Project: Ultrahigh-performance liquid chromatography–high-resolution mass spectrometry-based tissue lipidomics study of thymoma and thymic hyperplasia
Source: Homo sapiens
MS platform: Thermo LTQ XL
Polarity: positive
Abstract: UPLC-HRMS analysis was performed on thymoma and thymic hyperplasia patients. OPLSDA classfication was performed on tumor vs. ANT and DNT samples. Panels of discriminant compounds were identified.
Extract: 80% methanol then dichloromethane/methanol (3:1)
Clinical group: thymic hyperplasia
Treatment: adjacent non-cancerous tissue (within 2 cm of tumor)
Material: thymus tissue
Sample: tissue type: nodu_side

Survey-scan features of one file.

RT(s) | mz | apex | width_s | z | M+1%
1026 | 902.696 | 1.1e4 | 8 | - | -
1026 | 238.095 | 1.0e4 | 13 | - | -
1027 | 954.847 | 3.1e4 | 16 | - | -
1027 | 944.861 | 1.0e4 | 19 | - | -
1027 | 903.734 | 9.1e3 | 11 | - | -
1028 | 385.360 | 1.0e4 | 23 | - | -
1028 | 920.849 | 9.4e3 | 15 | - | -
1030 | 876.700 | 1.3e4 | 8 | - | -
1030 | 244.191 | 1.1e4 | 15 | - | -
1031 | 859.793 | 1.0e4 | 9 | - | -
1032 | 838.786 | 5.1e4 | 13 | 1 | 60
1032 | 916.831 | 3.6e4 | 11 | 1 | 86
1032 | 429.416 | 1.4e4 | 16 | - | -
1032 | 874.829 | 1.1e4 | 5 | - | -
1033 | 769.693 | 1.1e4 | 16 | - | -
1034 | 338.327 | 1.3e4 | 12 | - | -
1034 | 918.863 | 9.0e3 | 7 | - | -
1035 | 877.852 | 9.4e3 | 7 | - | -
1036 | 429.430 | 1.1e4 | 6 | - | -
1036 | 384.328 | 1.1e4 | 10 | - | -
1037 | 103.429 | 2.6e4 | 7 | - | -
1038 | 909.786 | 5.3e4 | 10 | 1 | 54
1038 | 958.879 | 3.2e4 | 10 | - | -
1038 | 100.762 | 2.6e4 | 6 | - | -
1038 | 904.793 | 2.0e4 | 7 | 1 | 50
1038 | 878.789 | 9.8e3 | 8 | 1 | 52
1039 | 925.760 | 2.5e4 | 11 | 1 | 90
1039 | 883.772 | 2.2e4 | 10 | 1 | 59
1039 | 904.875 | 1.3e4 | 11 | - | -
1039 | 935.803 | 9.6e3 | 7 | 1 | 51
1040 | 956.863 | 3.0e4 | 14 | 1 | 65
1040 | 906.867 | 1.5e4 | 6 | - | -
1040 | 899.747 | 1.3e4 | 11 | - | -
1040 | 904.889 | 1.2e4 | 6 | - | -
1041 | 102.126 | 8.9e3 | 4 | - | -
1042 | 853.805 | 4.6e4 | 9 | 1 | 26
1042 | 200.179 | 1.2e4 | 9 | - | -
1043 | 200.182 | 1.3e4 | 6 | - | -
1044 | 138.055 | 9.8e4 | 31 | - | -
1044 | 198.300 | 1.8e4 | 11 | - | -
1046 | 384.322 | 1.2e4 | 17 | - | -
1047 | 866.817 | 1.8e4 | 15 | 1 | 67
1048 | 892.832 | 2.8e4 | 14 | 1 | 57
1050 | 384.372 | 1.6e4 | 18 | - | -
1051 | 429.417 | 1.7e4 | 10 | 1 | 26
1051 | 385.360 | 1.1e4 | 21 | - | -
1053 | 384.337 | 2.9e4 | 14 | 1 | 39
1054 | 907.852 | 7.4e4 | 8 | - | -
1054 | 959.883 | 1.9e4 | 13 | - | -
1055 | 880.832 | 5.3e4 | 11 | 1 | 55
1056 | 198.302 | 1.3e4 | 18 | - | -
1059 | 894.847 | 1.4e4 | 14 | 1 | 58
1061 | 946.878 | 1.1e4 | 16 | - | -
1062 | 116.143 | 7.7e4 | 42 | - | -
1064 | 920.863 | 2.3e4 | 11 | 1 | 59
1064 | 947.881 | 9.7e3 | 12 | - | -
1069 | 934.879 | 4.1e4 | 12 | 1 | 72
1070 | 908.863 | 3.5e4 | 12 | 1 | 64
1070 | 960.895 | 3.4e4 | 13 | 1 | 70
